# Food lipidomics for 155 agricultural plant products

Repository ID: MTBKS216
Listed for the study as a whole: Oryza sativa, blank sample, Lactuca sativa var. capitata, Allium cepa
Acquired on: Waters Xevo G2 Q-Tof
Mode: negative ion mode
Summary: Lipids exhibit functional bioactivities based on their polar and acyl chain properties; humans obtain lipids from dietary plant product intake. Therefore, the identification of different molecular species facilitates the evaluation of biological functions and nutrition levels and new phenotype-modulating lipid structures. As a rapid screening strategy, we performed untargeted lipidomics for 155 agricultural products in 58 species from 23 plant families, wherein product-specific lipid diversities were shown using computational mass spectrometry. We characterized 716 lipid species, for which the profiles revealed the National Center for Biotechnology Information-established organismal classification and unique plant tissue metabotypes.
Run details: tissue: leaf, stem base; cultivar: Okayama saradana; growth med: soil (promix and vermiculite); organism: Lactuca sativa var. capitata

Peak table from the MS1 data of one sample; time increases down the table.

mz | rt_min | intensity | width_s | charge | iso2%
320.714 | 7.13 | 1.7e2 | 2 | - | -
646.584 | 7.13 | 1.5e2 | 1 | - | -
697.488 | 7.14 | 3.4e2 | 4 | - | -
125.036 | 7.14 | 2.0e2 | 2 | - | -
802.569 | 7.14 | 1.7e2 | 1 | - | -
123.054 | 7.14 | 2.7e2 | 1 | - | -
562.522 | 7.15 | 4.4e2 | 4 | - | -
769.426 | 7.15 | 4.4e2 | 1 | - | -
1444.951 | 7.15 | 2.5e2 | 1 | - | -
672.473 | 7.16 | 5.2e2 | 2 | - | -
691.437 | 7.16 | 2.7e2 | 1 | - | -
657.590 | 7.16 | 1.8e2 | 1 | - | -
756.443 | 7.16 | 1.7e2 | 1 | - | -
134.032 | 7.16 | 1.5e2 | 4 | - | -
107.026 | 7.16 | 1.5e2 | 3 | - | -
870.620 | 7.16 | 3.5e2 | 1 | 1 | -
952.519 | 7.16 | 3.0e2 | 2 | - | -
124.050 | 7.16 | 1.9e2 | 3 | - | -
1448.987 | 7.17 | 5.2e2 | 2 | - | -
231.934 | 7.17 | 1.8e2 | 1 | - | -
937.537 | 7.17 | 5.2e2 | 5 | - | -
669.455 | 7.18 | 5.1e2 | 6 | - | -
195.814 | 7.18 | 4.6e2 | 2 | - | -
699.490 | 7.18 | 1.8e2 | 2 | - | -
1422.977 | 7.18 | 1.5e2 | 3 | - | -
1443.954 | 7.19 | 2.8e2 | 3 | - | -
1467.916 | 7.19 | 2.6e2 | 2 | - | -
818.589 | 7.19 | 4.0e2 | 2 | - | -
793.444 | 7.19 | 1.5e2 | 2 | - | -
673.481 | 7.19 | 3.0e2 | 2 | - | -
197.808 | 7.20 | 5.0e2 | 4 | - | -
697.482 | 7.20 | 3.0e2 | 3 | - | -
562.529 | 7.20 | 5.5e2 | 3 | - | -
144.882 | 7.20 | 3.0e2 | 4 | - | -
1444.930 | 7.21 | 2.9e2 | 3 | - | -
127.051 | 7.21 | 2.0e2 | 1 | - | -
100.935 | 7.21 | 5.1e2 | 5 | - | -
840.566 | 7.22 | 2.7e2 | 2 | - | -
231.931 | 7.22 | 1.7e2 | 3 | - | -
1421.948 | 7.22 | 1.5e2 | 2 | - | -
